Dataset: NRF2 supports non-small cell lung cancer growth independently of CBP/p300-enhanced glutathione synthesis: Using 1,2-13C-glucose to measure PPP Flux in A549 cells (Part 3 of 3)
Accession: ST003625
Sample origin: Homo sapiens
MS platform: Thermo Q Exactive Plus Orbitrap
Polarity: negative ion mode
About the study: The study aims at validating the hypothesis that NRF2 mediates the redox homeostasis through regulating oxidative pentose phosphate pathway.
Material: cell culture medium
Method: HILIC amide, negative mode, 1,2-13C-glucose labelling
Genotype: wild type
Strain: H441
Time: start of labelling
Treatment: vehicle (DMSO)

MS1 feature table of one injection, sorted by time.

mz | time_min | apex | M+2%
125.899 | 7.59 | 1.8e5 | -
172.061 | 7.59 | 5.9e4 | -
172.883 | 7.60 | 6.3e4 | -
116.886 | 7.60 | 6.4e4 | -
172.949 | 7.60 | 5.7e4 | -
116.923 | 7.61 | 6.1e4 | -
125.899 | 7.63 | 1.9e5 | -
248.989 | 7.65 | 6.1e4 | -
173.031 | 7.65 | 5.7e4 | -
134.046 | 7.65 | 3.8e5 | -
155.064 | 7.65 | 9.9e4 | -
238.950 | 7.65 | 6.1e4 | -
94.979 | 7.66 | 1.3e6 | -
61.971 | 7.66 | 2.3e5 | -
76.969 | 7.66 | 1.3e5 | -
217.011 | 7.66 | 1.2e5 | -
137.026 | 7.66 | 9.2e4 | -
154.939 | 7.67 | 9.3e4 | -
116.887 | 7.67 | 6.2e4 | -
172.885 | 7.67 | 5.9e4 | -
139.937 | 7.68 | 5.9e4 | -
268.094 | 7.68 | 5.9e4 | -
116.970 | 7.69 | 5.9e4 | -
125.899 | 7.69 | 2.3e5 | -
137.026 | 7.70 | 8.3e4 | -
116.968 | 7.70 | 7.0e4 | -
173.030 | 7.70 | 6.0e4 | -
94.979 | 7.70 | 1.3e6 | -
266.078 | 7.70 | 6.1e4 | -
383.066 | 7.70 | 5.7e4 | -
155.062 | 7.71 | 1.0e5 | -
154.994 | 7.71 | 1.3e5 | -
116.923 | 7.71 | 6.5e4 | -
125.899 | 7.72 | 1.9e5 | -
142.016 | 7.72 | 6.4e4 | -
155.007 | 7.73 | 1.0e5 | -
155.007 | 7.74 | 1.0e5 | -
213.076 | 7.74 | 5.7e4 | -
154.938 | 7.74 | 1.0e5 | -
116.886 | 7.74 | 7.0e4 | -
172.883 | 7.74 | 6.8e4 | -
76.969 | 7.75 | 1.2e5 | -
217.011 | 7.75 | 1.1e5 | -
94.979 | 7.77 | 1.2e6 | -
137.026 | 7.77 | 7.0e4 | -
76.969 | 7.78 | 1.1e5 | -
116.923 | 7.79 | 6.1e4 | -
136.990 | 7.79 | 4.9e5 | -
129.055 | 7.79 | 3.2e5 | -
155.007 | 7.79 | 1.1e5 | -
116.968 | 7.79 | 6.8e4 | -
173.031 | 7.79 | 6.0e4 | -
94.979 | 7.80 | 1.2e6 | -
135.944 | 7.80 | 6.6e5 | -
117.927 | 7.80 | 1.0e6 | -
154.939 | 7.81 | 9.6e4 | -
172.885 | 7.81 | 5.9e4 | -
155.064 | 7.82 | 8.9e4 | -
428.837 | 7.82 | 5.9e4 | -
135.944 | 7.83 | 6.4e5 | -
155.007 | 7.83 | 1.0e5 | -
118.926 | 7.83 | 2.7e5 | -
116.968 | 7.83 | 6.7e4 | -
94.979 | 7.84 | 1.3e6 | -
125.899 | 7.84 | 2.5e5 | -
155.063 | 7.85 | 1.1e5 | -
173.030 | 7.85 | 6.2e4 | -
217.011 | 7.85 | 1.2e5 | -
155.007 | 7.86 | 1.0e5 | -
76.969 | 7.86 | 1.3e5 | -
125.899 | 7.87 | 2.0e5 | -
155.007 | 7.87 | 1.2e5 | -
76.969 | 7.89 | 1.1e5 | -
243.033 | 7.89 | 6.4e4 | -
61.971 | 7.89 | 2.7e5 | -
135.944 | 7.91 | 6.6e5 | -
125.899 | 7.91 | 1.9e5 | -
184.009 | 7.91 | 5.8e4 | -
116.933 | 7.92 | 4.8e5 | -
60.031 | 7.92 | 1.2e5 | -
125.899 | 7.93 | 2.5e5 | -
157.975 | 7.93 | 6.8e4 | -
94.979 | 7.94 | 1.2e6 | -
142.019 | 7.94 | 3.1e5 | -
116.923 | 7.94 | 6.2e4 | -
154.938 | 7.94 | 1.1e5 | -
135.944 | 7.96 | 6.5e5 | -
94.979 | 7.98 | 1.1e6 | -
135.944 | 7.99 | 5.9e5 | -
